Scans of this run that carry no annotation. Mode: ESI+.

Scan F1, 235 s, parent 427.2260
81.070 21
89.060 34
95.086 20
99.044 28
107.086 23
109.065 17
123.044 17
123.081 18
125.096 29
133.086 19
193.050 26
221.081 18
393.154 20
427.228 100

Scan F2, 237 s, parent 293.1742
81.070 28
93.070 30
95.086 39
99.044 36
99.081 30
105.070 25
107.086 39
109.065 24
109.101 27
119.086 26
123.081 28
147.117 28
149.096 30
293.177 100

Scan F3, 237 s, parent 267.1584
81.070 24
93.070 25
95.086 28
99.045 32
99.081 22
107.086 28
109.065 25
111.044 29
121.101 24
205.085 25
209.117 36
231.138 24
249.148 30
267.157 100

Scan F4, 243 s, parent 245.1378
79.055 12
83.086 25
97.065 16
97.102 82
107.086 25
109.102 10
115.076 35
124.087 67
125.096 100
135.081 12
153.091 10
171.101 20
189.112 80
227.127 20

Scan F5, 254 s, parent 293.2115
81.070 52
93.070 56
95.050 73
95.086 57
99.081 57
107.086 65
109.101 50
119.086 51
149.096 64
151.112 63
165.127 56
177.055 64
275.200 100
277.148 51

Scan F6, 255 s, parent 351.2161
81.071 11
85.029 14
86.061 15
93.070 13
95.086 16
99.045 13
107.087 13
109.102 11
119.086 11
123.081 11
163.112 15
225.160 13
241.002 14
351.214 100

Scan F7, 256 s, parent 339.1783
81.070 6
93.070 5
95.086 10
107.086 9
109.065 6
109.102 7
111.081 5
119.087 6
125.096 6
137.060 7
149.060 9
153.091 6
238.216 6
339.178 100

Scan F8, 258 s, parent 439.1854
86.061 81
89.060 65
93.071 51
95.086 81
107.086 63
109.101 56
111.082 47
123.081 46
125.098 49
195.103 77
209.120 46
211.094 100
251.126 70
267.120 75

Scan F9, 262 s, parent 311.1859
81.070 65
93.070 62
95.086 72
99.044 100
107.086 77
109.102 61
123.081 58
125.098 67
153.055 88
165.091 64
237.112 55
255.123 69
275.205 77
311.189 73

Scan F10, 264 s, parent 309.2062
81.071 67
95.086 69
99.045 100
99.081 61
107.086 74
109.065 63
109.101 51
123.081 64
163.111 65
202.107 52
205.122 59
223.133 58
291.195 80
309.209 78

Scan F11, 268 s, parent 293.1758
81.071 45
83.086 42
93.070 57
95.086 55
107.086 53
109.101 42
119.086 44
121.101 41
123.044 45
123.081 41
125.096 51
149.023 73
221.081 57
293.177 100

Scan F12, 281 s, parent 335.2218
81.070 24
95.086 27
107.086 23
109.065 17
109.103 20
119.086 15
121.103 18
125.096 30
136.052 27
189.115 20
245.069 21
295.131 19
317.216 19
335.226 100

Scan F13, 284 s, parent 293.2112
81.070 61
93.070 57
95.086 71
99.081 83
107.086 61
109.102 54
119.086 54
121.101 57
125.096 73
151.112 83
179.106 52
233.153 67
277.220 84
293.215 100

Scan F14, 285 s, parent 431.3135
107.086 4
119.086 7
125.096 5
133.065 22
135.080 5
254.248 100
255.251 22
298.274 18

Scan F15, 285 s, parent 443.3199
81.070 94
89.060 60
93.070 83
95.086 100
99.044 84
107.086 79
109.065 47
109.101 76
121.101 72
123.081 46
125.096 67
127.113 56
133.101 50
340.320 75

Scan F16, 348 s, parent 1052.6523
149.023 20
167.034 10
221.081 100
222.084 12
293.138 7

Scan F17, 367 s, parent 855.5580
85.078 32
87.046 52
89.061 70
99.082 19
101.062 24
108.087 13
115.077 49
117.093 100
133.088 46
157.125 18
175.136 34
177.115 16
233.179 23
447.352 12

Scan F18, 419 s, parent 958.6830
149.023 31
167.034 10
203.070 13
221.081 78
222.084 10
275.128 7
293.138 71
294.141 12
365.196 100
366.199 20

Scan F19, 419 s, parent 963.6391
87.045 4
89.061 4
99.081 2
115.077 4
117.093 4
171.005 8
175.135 2
309.284 5
675.417 1
747.478 3
819.521 6
891.583 7
892.582 5
963.637 100

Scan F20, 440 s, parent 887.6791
117.091 1
887.679 100

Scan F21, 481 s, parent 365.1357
90.978 100
220.939 22
224.941 5
315.891 6
338.851 5
343.883 7

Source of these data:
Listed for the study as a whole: Homo sapiens, environmental samples
Mass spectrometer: Orbitrap (Q-Exactive)
Study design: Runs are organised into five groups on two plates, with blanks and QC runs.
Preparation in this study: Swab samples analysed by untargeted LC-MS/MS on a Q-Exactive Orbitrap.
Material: swab
